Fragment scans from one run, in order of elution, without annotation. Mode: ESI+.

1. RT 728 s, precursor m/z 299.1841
strong (>30%): 281.188
medium (5-30%): 225.127 282.191 211.115 239.143 197.094 226.128 183.077 212.117 253.156 266.169 213.127 252.145
weak (<5%): 207.111 69.069 155.085 238.132 210.092 237.125 198.102 267.170 169.093 196.077 184.078 240.146 199.109 283.190

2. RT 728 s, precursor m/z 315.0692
strong (>30%): 300.060 257.148 229.160 239.139 227.141 211.110
medium (5-30%): 187.114 300.121 197.092 215.138 299.212 174.969 173.100 183.102 301.055 161.097 169.066 272.069 159.076 196.116 173.055 205.074 213.128 215.098 282.043 219.112 167.111 189.088 191.069 297.188 145.099 151.066 145.122 281.202 147.080 214.136

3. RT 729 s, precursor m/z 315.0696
strong (>30%): 300.060 239.139
medium (5-30%): 257.151 211.112 229.152 185.094 272.064 197.096 225.129 227.148 215.112 299.225 301.059 240.144 147.082 171.106 301.103 97.098 173.094 69.069 255.169 161.090 200.079 121.121 158.077 213.133 81.065 124.128 219.094 300.161 187.116 128.062 285.203 77.035 187.071 216.150

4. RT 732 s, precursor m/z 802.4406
strong (>30%): 410.253
medium (5-30%): 315.197 411.260 375.215 298.188 281.191 341.215 333.228 410.371 257.151 376.241 412.250 227.143 297.195 359.228
weak (<5%): 316.198 299.186 324.109 377.211 411.502 628.146 334.209 412.155 258.147 315.341

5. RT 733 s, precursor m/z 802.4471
strong (>30%): 410.251 411.250
medium (5-30%): 375.209 315.193 298.189 341.213 316.200 359.214 299.193
weak (<5%): 297.180 376.249 298.239 279.195 317.191 412.278 245.145 413.266 257.260 281.184 358.220

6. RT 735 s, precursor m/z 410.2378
strong (>30%): 281.189 177.090 239.140
medium (5-30%): 255.172 227.142 213.128 282.194 211.110 298.187 225.125 125.094 159.076 147.076 185.096 228.142 171.079 186.099 200.119 201.125 215.136 299.192 315.190 191.102 199.111 257.115 240.143 243.142 161.095 178.093 253.156 256.173 212.115 95.085 157.066 109.099 280.184

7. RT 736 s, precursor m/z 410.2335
strong (>30%): 281.187 177.087
medium (5-30%): 298.191 282.195 239.141 225.126 255.175 227.141 211.112 185.097 215.140 213.129 199.109 125.097 147.084 178.094 159.077 201.121 173.094 243.139 187.105 257.115 214.136 240.148 315.193 299.196 109.098 256.176 253.152 258.111 171.080 191.105 270.191 238.129 200.116 252.153

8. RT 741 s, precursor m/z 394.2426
strong (>30%): 299.198 175.111 241.160
medium (5-30%): 173.097 281.189 300.200 213.123 376.260 269.186 176.112 225.149 215.138 256.134 175.067 235.112 243.138

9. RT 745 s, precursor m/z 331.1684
strong (>30%): 231.101 107.084 257.114 159.077 95.085
medium (5-30%): 259.137 205.086 79.053 258.115 313.179 211.113 207.102 239.109 243.136 203.061 81.074 245.115 229.092 229.122 260.140 131.087 185.096 225.130 187.075 199.107 271.130 105.069 232.110 201.090 285.173 203.101 253.119 272.137 227.106 215.104 91.053

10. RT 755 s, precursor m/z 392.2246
strong (>30%): 279.173 299.197 280.173 297.181 223.106 237.123 269.185
medium (5-30%): 281.184 239.140 241.153 251.140 175.107 211.111 199.106 238.131 159.079 376.253 213.154 197.092 282.181 241.111 216.130 173.102 251.177 198.096 270.164 213.252 185.127 195.117 261.152 225.123 69.072 279.280 185.095 235.104 189.164

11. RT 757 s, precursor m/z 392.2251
strong (>30%): 279.172 237.121 280.177 269.183
medium (5-30%): 297.184 299.197 251.137 281.193 223.115 239.139 241.157 261.165 173.099 250.128 270.187 253.150 199.111 201.092 298.189 159.082 224.114 213.127 252.139 181.105 175.107 281.251 185.100 211.118 271.200 240.141 376.258 221.109 230.145 238.126 265.169 95.095

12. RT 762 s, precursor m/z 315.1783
strong (>30%): 281.188 299.197 159.080 205.082 215.142 241.124 259.131
medium (5-30%): 227.144 191.069 225.126 161.093 187.104 203.065 239.143 69.068 173.056 231.103 187.077 185.096 147.079 219.100 201.088 109.100 173.098 260.139 185.059 217.089 253.193 243.132 177.052 245.122 188.075 147.106 145.062 175.109 211.109

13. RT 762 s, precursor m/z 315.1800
strong (>30%): 281.187 159.080 205.085 191.073 161.095 259.130 215.142
medium (5-30%): 219.097 241.128 299.198 69.069 227.141 147.078 173.092 203.070 187.074 231.100 217.085 245.114 201.124 269.194 145.063 211.112 201.089 133.064 225.123 185.095 239.138 243.128 213.130 160.079 177.055 260.131 197.103 145.087 185.058

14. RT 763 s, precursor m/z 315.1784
strong (>30%): 281.189 159.079 259.132 205.085 191.069 161.094 241.122 203.070 173.093 215.142 69.069 147.079
medium (5-30%): 225.125 219.103 187.075 227.142 231.101 269.187 189.053 145.061 133.065 213.127 83.086 217.091 177.054 260.131 299.211 242.132 245.118 211.112 206.089 192.073 229.124 173.060 185.091 282.195

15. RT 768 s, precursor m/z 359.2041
strong (>30%): 299.199
medium (5-30%): 145.065 173.094 199.110 171.078 175.108 213.124 121.065 127.107 211.111 197.101 71.050 225.125 159.087 195.112 281.184 135.110 160.094 300.203 146.069 201.124 212.111 109.097 239.141 317.200 187.108 183.122 198.100 95.092 221.110 229.276 85.067 117.071 215.134 282.227 257.156

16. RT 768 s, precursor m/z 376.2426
strong (>30%): 302.181 293.188 292.201
medium (5-30%): 209.132 303.190 275.177 257.055 352.176 237.090

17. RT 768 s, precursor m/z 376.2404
strong (>30%): 302.184 293.185 292.202
medium (5-30%): 209.129 358.244 219.132 210.127 304.188 303.199 191.117 297.169 294.183 125.069

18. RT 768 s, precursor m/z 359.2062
strong (>30%): 299.199
medium (5-30%): 173.095 300.211 199.108 213.131 175.108 145.062 171.075 127.108 269.186 281.191 197.093 239.139 145.100 159.079 72.055 187.105 109.100 215.133 215.163 175.142 172.093 69.071 153.131 155.082 185.096 71.050 211.147 176.104 183.146 211.104 317.210 85.028 143.086 186.061 243.182

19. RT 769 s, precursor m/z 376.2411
strong (>30%): 292.199 302.187 293.185 209.127
medium (5-30%): 303.178 275.177 294.189 358.241 208.141 218.127 219.117 299.203 210.119 274.217
weak (<5%): 257.016 95.089 126.054

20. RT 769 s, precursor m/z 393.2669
strong (>30%): 376.257
medium (5-30%): 299.200 377.260 300.202

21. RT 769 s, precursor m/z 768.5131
strong (>30%): 376.255 393.282 394.270
medium (5-30%): 377.262 359.220 299.198
weak (<5%): 394.382 395.338 300.190 393.444 525.961

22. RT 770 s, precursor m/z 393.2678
strong (>30%): 376.256
medium (5-30%): 377.259 299.199
weak (<5%): 300.202

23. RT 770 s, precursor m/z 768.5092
strong (>30%): 376.257 393.282 377.259
medium (5-30%): 394.282
weak (<5%): 395.307 359.218 299.234 299.199

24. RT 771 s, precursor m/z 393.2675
strong (>30%): 376.257
medium (5-30%): 377.259 299.197

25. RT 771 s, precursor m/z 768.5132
strong (>30%): 376.258 393.282 394.279 377.256
medium (5-30%): 395.292
weak (<5%): 378.269 359.233

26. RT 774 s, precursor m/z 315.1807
strong (>30%): 229.121 205.083 259.128 159.080 191.068 241.119 69.069
medium (5-30%): 161.098 147.078 299.197 187.075 217.085 231.094 213.125 219.103 215.103 173.095 133.063 215.145 227.138 243.130 281.189 203.070 185.057 145.064 109.099 245.118 201.122 187.109 162.102 175.111 171.079 189.073 269.177 260.133 177.053

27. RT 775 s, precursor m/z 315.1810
strong (>30%): 229.122 159.078 205.084 161.094 259.130 191.071 219.099 69.069 215.138 241.123 299.201 231.099 147.077 187.077
medium (5-30%): 217.086 133.062 177.051 203.072 199.107 227.143 297.182 189.053 173.058 230.123 145.063 173.096 242.123 245.109 243.143 260.153 217.122 131.086 83.081 175.115 225.121 239.141

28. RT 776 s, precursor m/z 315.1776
strong (>30%): 205.084 229.119 191.067 159.081 241.122 259.131 161.095 219.102 299.201 187.074 215.142 147.077 69.069
medium (5-30%): 145.062 217.087 245.112 227.143 297.183 173.095 225.125 281.189 177.051 213.125 189.054 175.107 203.068 243.133 160.080 171.079 201.088 215.103 131.087 279.168 269.194 227.106 133.063

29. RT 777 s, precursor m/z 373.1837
strong (>30%): 313.177 213.128 269.192 199.105 302.185 227.141 159.076
medium (5-30%): 293.256 215.136 257.120 331.200 185.090 95.087 270.198 293.189 302.317 334.986 314.180 187.069

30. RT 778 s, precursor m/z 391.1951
strong (>30%): 376.257
medium (5-30%): 313.171 269.190 377.257 331.190 213.126
weak (<5%): 314.178 299.200 332.192 373.191 257.117 227.144

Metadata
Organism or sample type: Eremophila caperata
Acquired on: micrOTOF-Q II
Preparation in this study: Leaf material extracted (weight normalised), 50% acetonitrile extract, LC-MS/MS on micrOTOF-Q II, used for feature-based molecular networking.
Run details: setting: eremean; material: leaf extract; phylogenetic clade: h
Project: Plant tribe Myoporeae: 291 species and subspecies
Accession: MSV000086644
